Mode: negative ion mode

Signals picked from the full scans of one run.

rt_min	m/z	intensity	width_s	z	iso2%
9.51	229.183	5.1e0	9	-	-
9.51	129.936	5.1e0	9	-	-
9.52	262.820	1.1e1	11	-	-
9.52	102.951	7.9e0	6	-	-
9.52	178.888	4.1e0	11	-	-
9.52	180.857	4.1e0	8	-	-
9.54	344.861	1.6e1	9	-	-
9.54	188.889	1.1e1	6	-	-
9.54	234.873	8.1e0	6	-	-
9.56	457.793	1.1e1	8	-	-
9.56	429.814	1.0e1	8	-	-
9.56	248.941	1.0e1	6	-	-
9.56	638.331	9.1e0	10	-	-
9.56	739.227	5.1e0	11	-	-
9.57	725.394	3.2e0	8	-	-
9.62	305.804	9.1e0	10	-	-
9.64	168.987	6.1e0	7	-	-
9.66	102.950	7.1e0	8	-	-
9.66	263.834	3.0e0	11	-	-
9.68	145.902	1.4e1	4	-	-
9.68	258.825	6.1e0	12	-	-
9.71	270.868	1.3e1	11	-	-
9.71	238.874	6.2e0	7	-	-
9.73	143.903	1.6e1	10	-	-
9.73	240.866	6.7e0	9	-	-
9.73	345.867	6.1e0	7	-	-
9.73	1061.560	4.1e0	11	-	-
9.74	176.867	6.1e0	10	-	-
9.78	304.783	1.3e1	12	-	-
9.78	112.987	1.2e1	8	-	-
9.79	100.934	1.7e1	24	-	-
9.79	187.896	5.1e0	6	-	-
9.81	148.902	1.5e1	35	-	-
9.81	114.934	8.1e0	14	-	-
9.81	129.934	7.3e0	11	-	-
9.83	117.927	1.7e1	28	-	-
9.83	189.895	7.1e0	9	-	-
9.83	562.723	6.1e0	9	-	-
9.83	242.871	6.1e0	5	-	-
9.85	112.983	1.1e1	6	-	-
9.85	310.780	6.1e0	14	-	-
9.86	959.484	4.1e0	7	-	-
9.88	119.914	4.1e0	11	-	-
9.90	103.923	6.1e0	9	-	-
9.90	125.929	5.1e0	8	-	-
9.90	261.820	4.1e0	8	-	-
9.96	188.885	1.1e1	16	-	-
9.96	144.924	1.0e1	5	-	-
9.96	220.821	6.1e0	8	-	-
10.00	176.855	8.1e0	8	-	-
10.02	321.757	5.1e0	13	-	-
10.03	140.904	1.1e1	10	-	-
10.03	260.822	1.1e1	7	-	-
10.03	883.454	6.1e0	6	-	-
10.05	144.897	1.5e1	11	-	-
10.05	218.830	8.1e0	9	-	-
10.05	306.788	8.1e0	7	-	-
10.07	262.818	1.3e1	11	-	-
10.07	114.937	8.1e0	13	-	-
10.07	246.828	3.0e0	7	-	-
10.08	102.949	1.3e1	11	-	-
10.08	112.988	1.2e1	27	-	-
10.08	188.891	8.1e0	6	-	-
10.10	401.815	8.1e0	5	-	-
10.10	307.790	7.5e0	11	-	-
10.10	229.182	6.1e0	8	-	-
10.10	825.463	5.1e0	10	-	-
10.12	125.929	6.1e0	7	-	-
10.13	810.470	4.1e0	10	-	-
10.15	320.758	6.1e0	6	-	-
10.15	146.946	6.1e0	9	-	-
10.17	140.904	1.1e1	8	-	-
10.17	186.929	6.1e0	9	-	-
10.17	261.820	6.0e0	6	-	-
10.19	723.396	1.5e1	5	-	-
10.19	301.786	9.1e0	11	-	-
10.19	104.931	7.1e0	10	-	-
10.19	779.283	7.1e0	6	-	-
10.22	190.888	1.2e1	6	-	-
10.22	340.858	1.0e1	17	-	-
10.22	186.894	6.1e0	12	-	-
10.24	769.406	1.6e1	8	-	-
10.24	142.899	1.4e1	16	-	-
10.24	102.937	9.4e0	5	-	-
10.24	913.479	9.1e0	6	-	-
10.24	316.878	7.1e0	11	-	-
10.24	260.815	6.1e0	6	-	-
10.25	262.817	1.3e1	11	-	-
10.27	187.893	8.5e0	8	-	-
10.27	857.493	8.1e0	7	-	-
10.27	783.399	8.1e0	9	-	-
10.27	192.886	5.1e0	11	-	-
10.29	368.975	4.1e0	7	-	-
10.30	188.885	1.3e1	6	-	-
10.30	220.829	5.1e0	12	-	-
10.32	216.835	5.9e0	6	-	-
10.32	186.891	5.1e0	8	-	-
10.34	302.795	1.3e1	9	-	-
10.34	189.894	8.1e0	7	-	-
10.36	144.922	1.7e1	10	-	-
10.37	653.349	7.1e0	14	-	-
10.37	246.931	5.1e0	7	-	-
10.37	755.408	3.0e0	7	-	-
10.39	174.865	1.2e1	7	-	-
10.39	418.793	7.1e0	13	-	-
10.41	112.984	1.1e1	9	-	-
10.41	296.792	7.1e0	9	-	-
10.41	773.464	6.1e0	4	-	-
10.41	961.425	4.4e0	9	-	-
10.42	148.901	1.4e1	10	-	-
10.42	142.896	1.1e1	7	-	-
10.42	118.931	6.8e0	22	-	-
10.42	300.876	4.1e0	10	-	-
10.44	246.935	7.1e0	9	-	-
10.46	248.938	6.9e0	9	-	-
10.47	712.369	1.6e1	4	-	-
10.47	270.863	7.8e0	6	-	-
10.47	113.929	7.1e0	10	-	-
10.47	183.013	4.1e0	6	-	-
10.49	259.829	1.1e1	8	-	-
10.49	184.896	6.9e0	6	-	-
10.49	178.891	5.1e0	11	-	-
10.53	144.927	1.4e1	12	-	-
10.53	220.824	6.4e0	11	-	-
10.53	304.783	6.1e0	11	-	-
10.54	145.902	1.2e1	9	-	-
10.56	174.863	1.6e1	9	-	-
10.56	853.476	5.1e0	6	-	-
10.56	420.791	5.1e0	9	-	-
10.58	344.861	1.5e1	8	-	-
10.58	258.826	6.1e0	12	-	-
10.58	154.950	5.1e0	7	-	-
10.61	102.949	8.1e0	9	-	-
10.63	199.853	7.1e0	8	-	-
10.64	188.890	1.2e1	7	-	-
10.64	911.460	7.8e0	11	-	-
10.66	187.890	7.1e0	8	-	-
10.66	957.490	5.1e0	17	-	-
10.68	117.931	1.5e1	24	-	-
10.68	721.373	7.1e0	9	-	-
10.70	344.869	1.5e1	13	-	-
10.70	270.865	1.3e1	9	-	-
10.76	187.944	6.1e0	10	-	-
10.76	184.897	6.1e0	14	-	-
10.78	144.928	1.3e1	11	-	-
10.78	657.658	3.0e0	9	-	-
10.80	142.899	1.4e1	20	-	-
10.80	178.884	8.8e0	7	-	-
10.83	1045.527	6.1e0	8	-	-
10.83	264.821	6.1e0	8	-	-
10.83	216.822	4.1e0	8	-	-
10.87	188.887	6.1e0	17	-	-
10.88	262.819	9.1e0	8	-	-
10.88	485.283	8.3e0	16	-	-
10.90	114.935	9.1e0	27	-	-
10.90	243.201	6.1e0	7	-	-
10.90	118.929	6.1e0	11	-	-
10.92	148.903	1.1e1	5	-	-
10.92	142.896	1.1e1	7	-	-
10.93	174.865	1.4e1	16	-	-
10.93	265.152	1.0e1	23	-	-
10.93	270.866	9.8e0	4	-	-
10.93	189.855	5.1e0	5	-	-
10.98	178.852	4.1e0	7	-	-
10.98	240.870	3.0e0	7	-	-
11.02	144.897	1.8e1	15	-	-
11.04	293.216	8.9e0	6	-	-
11.05	145.898	8.1e0	6	-	-
11.05	379.216	5.1e0	6	-	-
11.07	112.987	1.6e1	40	-	-
11.07	104.933	6.1e0	4	-	-
11.09	797.431	1.0e1	6	-	-
11.14	342.857	1.5e1	7	-	-
11.14	102.936	1.4e1	23	-	-
11.14	265.149	1.2e1	7	-	-
11.15	145.927	6.3e0	11	-	-
11.17	103.920	4.1e0	11	-	-
11.17	337.216	3.0e0	5	-	-
11.19	140.902	1.5e1	40	-	-
11.19	148.903	1.3e1	14	-	-
11.19	134.897	6.1e0	11	-	-
11.22	260.820	8.1e0	6	-	-
11.24	707.395	1.3e1	7	-	-
11.26	144.924	1.6e1	6	-	-
11.27	277.149	1.2e1	9	-	-
11.27	759.444	4.1e0	7	-	-
11.29	246.937	7.1e0	6	-	-
11.31	117.930	1.6e1	8	-	-
11.31	243.196	8.1e0	17	-	-
11.32	144.900	1.3e1	18	-	-
11.34	429.807	1.0e1	10	-	-
11.34	145.894	7.1e0	11	-	-
11.36	146.933	1.1e1	9	-	-
11.36	310.768	4.1e0	7	-	-
11.38	899.453	3.0e0	8	-	-
11.39	117.926	1.4e1	9	-	-
11.39	144.895	1.2e1	7	-	-
11.41	769.428	7.1e0	9	-	-
11.41	302.794	6.1e0	9	-	-
11.43	188.884	6.1e0	7	-	-
